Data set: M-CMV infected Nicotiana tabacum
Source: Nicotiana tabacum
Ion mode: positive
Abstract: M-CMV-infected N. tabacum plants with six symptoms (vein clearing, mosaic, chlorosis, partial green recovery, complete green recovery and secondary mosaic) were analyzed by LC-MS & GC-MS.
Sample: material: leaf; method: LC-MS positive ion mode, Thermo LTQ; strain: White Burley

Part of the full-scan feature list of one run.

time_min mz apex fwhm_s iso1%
0.81 174.2 1.5e5 2 -
0.82 360.1 2.5e6 2 14
0.82 255.2 4.1e5 1 13
0.82 702.0 1.5e5 1 35
0.83 335.2 4.5e5 2 14
0.83 287.2 1.3e5 5 17
0.83 677.0 7.4e4 2 28
0.83 278.5 6.2e4 5 -
0.84 277.3 1.2e5 5 -
0.84 144.1 1.2e5 2 -
0.84 150.1 2.1e5 2 -
0.85 102.0 1.0e6 2 7
0.85 84.0 8.2e5 2 8
0.86 272.2 1.1e5 2 25
0.86 198.1 8.7e4 3 -
0.87 330.2 1.7e5 2 15
0.87 172.1 1.4e5 3 16
0.88 267.2 1.1e5 2 14
0.88 256.1 9.8e4 2 13
0.88 152.0 7.6e5 2 -
0.88 135.0 1.8e5 3 -
0.88 322.0 1.6e5 3 21
0.88 161.1 1.1e5 2 -
0.89 340.1 8.3e4 3 -
0.90 136.0 4.7e6 2 7
0.92 330.2 1.2e5 2 16
0.93 163.1 2.7e5 18 13
0.94 146.0 6.1e5 2 8
0.95 244.1 3.4e5 2 13
0.95 118.0 1.1e6 2 6
0.97 220.1 8.9e4 2 17
0.97 300.1 8.5e4 2 12
0.97 130.1 2.1e5 2 -
0.99 256.1 4.2e5 2 13
0.99 242.1 1.0e5 2 12
1.01 279.1 1.7e5 20 18
1.02 130.1 9.3e4 2 -
1.02 192.2 8.8e4 2 18
1.03 132.1 3.8e5 2 12
1.03 194.2 7.9e4 2 -
1.04 168.1 1.8e5 2 -
1.07 149.1 2.0e6 2 10
1.08 170.0 4.6e6 2 9
1.08 338.9 2.4e5 2 18
1.09 240.2 3.4e5 2 19
1.09 102.1 2.6e5 2 -
1.09 130.1 8.5e4 2 -
1.11 153.0 1.7e7 2 7
1.11 304.8 2.4e5 2 16
1.11 304.1 7.3e4 3 -
1.13 150.1 2.8e5 2 -
1.13 124.1 8.0e4 2 -
1.14 229.2 6.3e4 2 18
1.15 179.1 4.7e5 2 16
1.15 240.2 2.1e5 1 19
1.15 356.0 1.2e5 2 -
1.16 163.1 5.7e7 2 10
1.16 195.2 7.5e4 2 20
1.17 324.9 4.7e5 2 14
1.17 324.0 1.4e5 2 -
1.17 360.9 1.2e5 2 -
1.21 93.0 3.4e5 4 7
1.23 159.1 1.5e5 10 -
1.25 144.1 9.1e4 2 -
1.26 515.4 1.0e5 2 30
1.27 210.0 2.0e6 5 7
1.27 172.1 1.5e5 3 13
1.27 193.0 1.4e5 5 -
1.27 202.2 7.8e5 2 12
1.27 438.0 1.9e5 5 27
1.28 222.1 4.0e5 2 -
1.28 199.2 6.5e4 2 -
1.31 179.1 6.8e5 1 14
1.31 357.3 2.1e5 1 23
1.31 161.1 4.5e6 2 15
1.31 332.3 4.9e5 2 18
1.32 124.0 3.6e5 2 5
1.32 256.2 2.0e5 2 13
1.32 206.1 8.6e4 2 15
1.33 130.1 1.0e5 2 18
1.35 138.0 3.5e6 2 9
1.36 186.0 5.7e6 1 10
1.36 371.0 6.1e5 1 17
1.36 323.0 1.2e5 2 -
1.36 182.1 5.8e5 2 13
1.38 190.1 8.3e4 2 10
1.38 245.1 1.0e6 2 11
1.38 488.8 2.4e5 1 19
1.38 267.1 7.6e4 3 -
1.40 96.1 8.5e4 4 -
1.41 256.0 2.1e5 2 10
1.43 136.1 7.1e4 2 -
1.44 168.1 1.2e5 2 -
1.44 226.0 7.8e4 2 -
1.45 205.0 3.4e5 2 12
1.45 188.0 1.9e5 2 12
1.45 236.1 7.3e4 2 15
1.47 132.0 1.5e6 2 7
1.47 176.1 1.3e5 2 -
1.47 307.2 9.2e4 2 23
1.47 123.1 7.2e4 2 -
1.49 96.1 9.3e4 3 -
1.51 269.0 6.5e5 2 13
1.51 413.0 8.9e4 3 20
1.51 590.1 6.9e4 2 34
1.52 135.0 2.3e7 2 6
1.52 268.2 1.6e5 3 -
1.53 132.1 1.9e6 2 9
1.53 266.0 9.3e4 2 -
1.53 348.3 2.9e5 2 15
1.56 284.1 2.2e5 2 16
1.56 168.1 9.3e4 2 -
1.56 126.1 1.3e5 2 18
1.60 96.0 9.9e4 2 -
1.62 88.1 1.9e5 2 -
1.62 237.8 1.3e5 1 -
1.62 474.5 8.8e4 2 31
1.64 169.1 2.6e5 2 12
1.64 95.8 6.5e4 2 -
1.67 366.1 6.3e4 4 -
1.67 211.0 1.1e5 2 17
1.68 88.0 1.4e7 2 5
1.69 328.2 8.8e4 2 16
1.71 168.1 6.3e4 2 -
1.73 358.2 2.1e5 2 18
1.74 789.6 1.2e5 2 38
1.75 443.2 6.6e4 1 19
1.77 270.1 1.7e5 1 15
1.77 282.2 1.4e5 3 17
1.81 220.1 8.4e5 2 11
1.81 439.1 1.2e5 1 21
1.81 242.1 6.9e4 2 -
1.84 627.6 1.2e5 2 40
1.86 96.0 1.7e5 5 -
1.86 282.3 6.5e4 2 20
1.88 243.4 1.8e5 2 -
1.88 95.7 7.3e4 6 -
1.88 302.3 6.2e4 2 -
1.88 174.1 6.6e6 2 9
1.88 347.2 2.3e5 1 20
1.88 345.2 1.9e5 1 -
1.88 452.0 8.1e4 1 37
1.88 195.2 6.7e4 2 -
1.89 173.2 3.0e6 2 -
1.89 172.1 1.8e6 2 -
1.89 171.2 5.5e5 2 -
1.89 344.1 9.3e4 2 -
1.91 166.1 4.1e6 2 9
1.91 330.9 1.3e5 2 21
1.95 122.0 1.0e7 2 9
1.95 400.1 8.2e4 3 21
1.95 243.0 7.0e4 2 -
1.99 96.1 1.8e5 4 -
2.00 203.1 6.4e4 2 -
2.02 348.2 9.3e4 2 21
2.02 184.1 7.4e4 2 -
2.03 347.4 7.3e4 2 -
2.04 212.1 8.2e4 2 -
2.04 248.2 6.9e4 2 15
2.05 316.3 2.4e5 2 21
2.05 391.3 6.8e4 8 -
2.09 220.2 7.2e5 2 10
2.09 242.2 1.1e5 2 14
2.09 461.1 1.1e5 3 21
2.10 234.2 7.7e4 2 -
2.11 96.1 2.6e5 14 -
2.11 250.2 1.7e5 2 18
2.13 155.1 7.0e4 2 11
2.14 448.4 2.8e5 2 26
2.14 180.1 6.4e4 16 -
2.15 252.0 2.3e5 2 16
2.16 280.1 7.1e4 16 -
2.19 319.3 4.9e5 2 18
2.20 300.4 1.3e5 2 -
2.20 599.5 6.7e4 2 -
2.21 161.1 5.3e5 2 17
2.21 95.6 7.2e4 14 -
2.23 298.2 7.7e4 2 15
2.23 490.2 7.8e4 2 20
2.24 210.1 8.1e6 2 13
2.24 419.2 1.4e6 2 24
2.24 232.2 8.6e4 2 15
2.25 209.3 1.3e6 2 -
2.25 579.2 1.0e5 2 28
2.25 515.2 7.3e4 2 29
2.25 417.6 7.3e4 2 -
2.27 205.1 6.2e5 2 16
2.28 316.4 3.9e5 2 18
2.29 298.1 9.1e4 2 17
2.30 295.2 1.0e5 3 -
2.31 256.1 1.6e5 2 12
2.31 102.0 1.2e5 41 -
2.32 130.1 1.7e6 2 9
2.33 300.4 1.7e5 2 33
2.34 545.2 7.0e4 2 28
2.35 231.2 2.2e5 2 15
2.35 387.1 1.2e5 2 25
2.35 84.0 6.8e4 42 -
2.37 318.2 1.7e5 2 19
2.40 295.1 7.0e4 2 -
